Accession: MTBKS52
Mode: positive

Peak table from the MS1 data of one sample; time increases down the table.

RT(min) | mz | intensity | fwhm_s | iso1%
16.39 | 768.715 | 1.1e1 | 5 | -
16.39 | 199.183 | 8.1e0 | 4 | -
16.40 | 498.514 | 2.5e1 | 13 | -
16.40 | 665.668 | 1.9e1 | 3 | -
16.40 | 625.226 | 1.6e1 | 6 | -
16.40 | 701.677 | 1.0e1 | 6 | -
16.40 | 124.092 | 9.3e0 | 10 | -
16.40 | 745.718 | 5.1e0 | 3 | -
16.41 | 610.634 | 3.8e1 | 3 | -
16.41 | 624.637 | 3.6e1 | 4 | -
16.41 | 521.492 | 1.9e1 | 3 | -
16.41 | 355.291 | 1.2e1 | 5 | -
16.41 | 284.924 | 1.1e1 | 8 | -
16.41 | 632.612 | 4.2e1 | 6 | -
16.41 | 638.659 | 3.8e1 | 5 | -
16.41 | 650.663 | 3.4e1 | 6 | -
16.41 | 662.660 | 3.4e1 | 6 | -
16.41 | 551.533 | 3.1e1 | 3 | -
16.41 | 575.536 | 2.1e1 | 7 | -
16.41 | 413.273 | 2.0e1 | 10 | -
16.41 | 645.607 | 2.0e1 | 6 | -
16.41 | 832.669 | 8.1e0 | 3 | -
16.41 | 740.685 | 7.1e0 | 4 | -
16.42 | 146.987 | 4.0e1 | 7 | -
16.42 | 603.562 | 3.0e1 | 4 | -
16.42 | 589.558 | 3.0e1 | 7 | -
16.42 | 614.572 | 2.9e1 | 6 | -
16.42 | 512.534 | 2.2e1 | 2 | -
16.42 | 555.588 | 1.7e1 | 9 | -
16.42 | 711.690 | 1.0e1 | 3 | -
16.42 | 517.451 | 1.0e1 | 12 | -
16.42 | 130.001 | 7.1e0 | 3 | -
16.42 | 165.992 | 5.1e0 | 4 | -
16.43 | 553.555 | 2.6e1 | 4 | -
16.43 | 600.550 | 2.6e1 | 8 | -
16.43 | 217.113 | 2.3e1 | 7 | -
16.43 | 531.483 | 1.4e1 | 4 | -
16.44 | 536.531 | 3.4e1 | 4 | -
16.44 | 583.613 | 2.6e1 | 4 | -
16.44 | 453.793 | 1.8e1 | 5 | -
16.44 | 705.684 | 1.3e1 | 6 | -
16.44 | 721.597 | 8.1e0 | 5 | -
16.44 | 641.215 | 6.1e0 | 6 | -
16.45 | 522.513 | 2.8e1 | 7 | -
16.45 | 182.197 | 2.4e1 | 7 | -
16.45 | 647.641 | 2.3e1 | 6 | -
16.45 | 639.570 | 1.3e1 | 7 | -
16.45 | 720.743 | 1.3e1 | 3 | -
16.46 | 605.594 | 3.1e1 | 4 | -
16.46 | 569.587 | 2.1e1 | 6 | -
16.46 | 702.703 | 1.7e1 | 5 | -
16.46 | 715.203 | 1.5e1 | 4 | -
16.46 | 615.139 | 7.1e0 | 7 | -
16.46 | 618.595 | 4.0e1 | 4 | -
16.46 | 524.530 | 3.3e1 | 5 | -
16.46 | 637.651 | 2.5e1 | 3 | -
16.46 | 141.969 | 2.3e1 | 5 | -
16.46 | 512.524 | 1.9e1 | 4 | -
16.47 | 642.611 | 2.8e1 | 3 | -
16.47 | 674.668 | 2.6e1 | 10 | -
16.47 | 661.655 | 2.3e1 | 4 | -
16.47 | 633.604 | 1.9e1 | 4 | -
16.47 | 545.482 | 1.6e1 | 5 | -
16.47 | 557.474 | 1.6e1 | 3 | -
16.47 | 145.958 | 1.6e1 | 5 | -
16.47 | 113.019 | 1.5e1 | 13 | -
16.47 | 710.676 | 1.4e1 | 5 | -
16.47 | 149.031 | 1.3e1 | 4 | -
16.47 | 110.024 | 1.2e1 | 5 | -
16.47 | 470.456 | 1.1e1 | 4 | -
16.48 | 553.566 | 2.7e1 | 7 | -
16.48 | 565.560 | 2.5e1 | 5 | -
16.48 | 541.540 | 1.9e1 | 6 | -
16.48 | 102.080 | 1.8e1 | 5 | -
16.48 | 494.481 | 1.6e1 | 5 | -
16.48 | 717.709 | 1.3e1 | 5 | -
16.48 | 143.000 | 1.2e1 | 3 | -
16.49 | 596.618 | 4.1e1 | 8 | -
16.49 | 682.649 | 1.8e1 | 6 | -
16.49 | 626.205 | 1.5e1 | 4 | -
16.49 | 625.537 | 9.0e0 | 4 | -
16.50 | 567.581 | 2.8e1 | 4 | -
16.50 | 631.611 | 2.3e1 | 3 | -
16.50 | 443.342 | 1.6e1 | 5 | -
16.50 | 639.688 | 1.2e1 | 5 | -
16.50 | 149.939 | 1.2e1 | 4 | -
16.50 | 713.669 | 1.0e1 | 3 | -
16.51 | 554.558 | 4.2e1 | 3 | -
16.51 | 602.571 | 3.4e1 | 12 | -
16.51 | 576.549 | 3.4e1 | 5 | -
16.51 | 664.670 | 2.5e1 | 3 | -
16.51 | 678.693 | 2.4e1 | 3 | -
16.51 | 684.638 | 2.2e1 | 4 | -
16.51 | 657.604 | 1.8e1 | 5 | -
16.51 | 525.529 | 1.7e1 | 4 | -
16.51 | 518.468 | 1.2e1 | 6 | -
16.51 | 526.429 | 1.2e1 | 10 | -
16.51 | 504.460 | 1.1e1 | 4 | -
16.51 | 438.399 | 7.9e0 | 4 | -
16.51 | 112.121 | 7.1e0 | 5 | -
16.52 | 538.545 | 3.8e1 | 5 | -
16.52 | 610.627 | 3.2e1 | 7 | -
16.52 | 574.550 | 3.1e1 | 7 | -
16.52 | 548.526 | 2.7e1 | 5 | -
16.52 | 586.548 | 2.1e1 | 4 | -
16.52 | 170.099 | 1.4e1 | 5 | -
16.52 | 715.217 | 1.1e1 | 3 | -
16.52 | 632.619 | 3.9e1 | 11 | -
16.52 | 650.646 | 3.9e1 | 6 | -
16.52 | 576.558 | 3.8e1 | 12 | -
16.52 | 630.596 | 3.4e1 | 10 | -
16.52 | 660.642 | 3.1e1 | 4 | -
16.52 | 560.534 | 2.5e1 | 4 | -
16.52 | 651.661 | 2.2e1 | 6 | -
16.52 | 100.513 | 2.0e1 | 6 | -
16.52 | 585.502 | 1.3e1 | 7 | -
16.52 | 145.965 | 1.1e1 | 6 | -
16.53 | 562.536 | 3.2e1 | 5 | -
16.53 | 406.336 | 2.4e1 | 9 | -
16.54 | 568.601 | 3.8e1 | 5 | -
16.54 | 630.606 | 3.4e1 | 16 | -
16.54 | 112.022 | 3.2e1 | 10 | -
16.54 | 591.559 | 2.7e1 | 5 | -
16.54 | 614.573 | 2.5e1 | 7 | -
16.54 | 551.531 | 2.4e1 | 7 | -
16.54 | 141.963 | 2.0e1 | 3 | -
16.55 | 182.195 | 2.9e1 | 6 | -
16.55 | 605.579 | 2.8e1 | 4 | -
16.55 | 537.520 | 1.9e1 | 5 | -
16.55 | 693.713 | 1.8e1 | 4 | -
16.55 | 599.544 | 1.5e1 | 4 | -
16.56 | 526.542 | 2.5e1 | 5 | -
16.56 | 658.619 | 2.1e1 | 5 | -
16.56 | 243.897 | 1.3e1 | 7 | -
16.57 | 610.646 | 3.4e1 | 3 | -
16.57 | 616.580 | 3.3e1 | 6 | -
16.57 | 139.994 | 2.7e1 | 6 | -
16.57 | 124.091 | 1.3e1 | 6 | -
16.57 | 655.585 | 1.2e1 | 6 | -
16.57 | 511.503 | 1.1e1 | 5 | -
16.57 | 618.596 | 3.9e1 | 6 | -
16.57 | 619.596 | 3.2e1 | 8 | -
16.57 | 534.508 | 2.3e1 | 8 | -
16.57 | 215.132 | 2.3e1 | 9 | -
16.58 | 543.578 | 1.0e1 | 3 | -
16.59 | 170.103 | 1.7e1 | 7 | -
16.59 | 673.664 | 1.5e1 | 4 | -
16.59 | 110.022 | 6.1e0 | 7 | -
16.60 | 536.525 | 2.8e1 | 2 | -
16.61 | 338.353 | 4.0e1 | 9 | -
16.61 | 631.587 | 1.7e1 | 6 | -
16.61 | 670.628 | 1.6e1 | 8 | -
16.62 | 146.986 | 3.8e1 | 24 | -
16.62 | 646.633 | 3.6e1 | 12 | -
16.62 | 636.644 | 3.4e1 | 4 | -
16.62 | 525.511 | 2.0e1 | 5 | -
16.63 | 548.532 | 3.2e1 | 3 | 42
16.63 | 217.113 | 1.7e1 | 5 | -
16.63 | 650.666 | 4.0e1 | 5 | -
16.63 | 273.178 | 3.2e1 | 3 | -
16.63 | 528.557 | 1.7e1 | 3 | -
16.64 | 610.639 | 3.2e1 | 3 | -
16.64 | 261.159 | 2.6e1 | 4 | -
16.64 | 663.661 | 1.8e1 | 5 | -
16.64 | 555.589 | 1.2e1 | 5 | -
16.64 | 533.480 | 1.1e1 | 4 | -
16.64 | 532.223 | 9.8e0 | 4 | -
16.64 | 743.744 | 8.3e0 | 5 | -
16.64 | 136.029 | 8.1e0 | 3 | -
16.65 | 146.990 | 3.9e1 | 11 | -
16.65 | 593.593 | 3.5e1 | 7 | -
16.65 | 591.573 | 2.9e1 | 9 | -
16.65 | 613.555 | 2.1e1 | 6 | -
16.66 | 636.653 | 3.5e1 | 5 | -
16.66 | 648.642 | 3.2e1 | 5 | -
16.66 | 619.610 | 2.4e1 | 4 | -
16.66 | 565.544 | 2.0e1 | 5 | -
16.66 | 746.766 | 1.3e1 | 6 | -
16.66 | 754.704 | 1.2e1 | 5 | -
16.66 | 518.473 | 1.2e1 | 3 | -
16.66 | 452.444 | 1.1e1 | 7 | -
16.66 | 540.421 | 5.1e0 | 4 | -
16.67 | 634.638 | 4.1e1 | 4 | -
16.67 | 644.613 | 2.4e1 | 4 | -
16.67 | 124.092 | 1.4e1 | 8 | -
16.68 | 616.590 | 3.8e1 | 11 | -
16.68 | 783.593 | 3.1e1 | 4 | -
16.68 | 659.626 | 1.9e1 | 4 | -
16.68 | 486.510 | 8.1e0 | 4 | -
16.68 | 738.694 | 7.5e0 | 4 | -
16.68 | 158.971 | 6.1e0 | 5 | -
16.69 | 512.538 | 2.2e1 | 4 | -
16.69 | 508.502 | 2.1e1 | 7 | -
16.69 | 678.703 | 2.0e1 | 6 | -
16.69 | 665.679 | 1.7e1 | 5 | -
16.69 | 141.004 | 1.2e1 | 7 | -
16.69 | 147.937 | 7.1e0 | 3 | -
16.70 | 680.703 | 1.9e1 | 6 | -
16.70 | 561.538 | 1.8e1 | 5 | -
16.71 | 590.568 | 3.7e1 | 5 | -
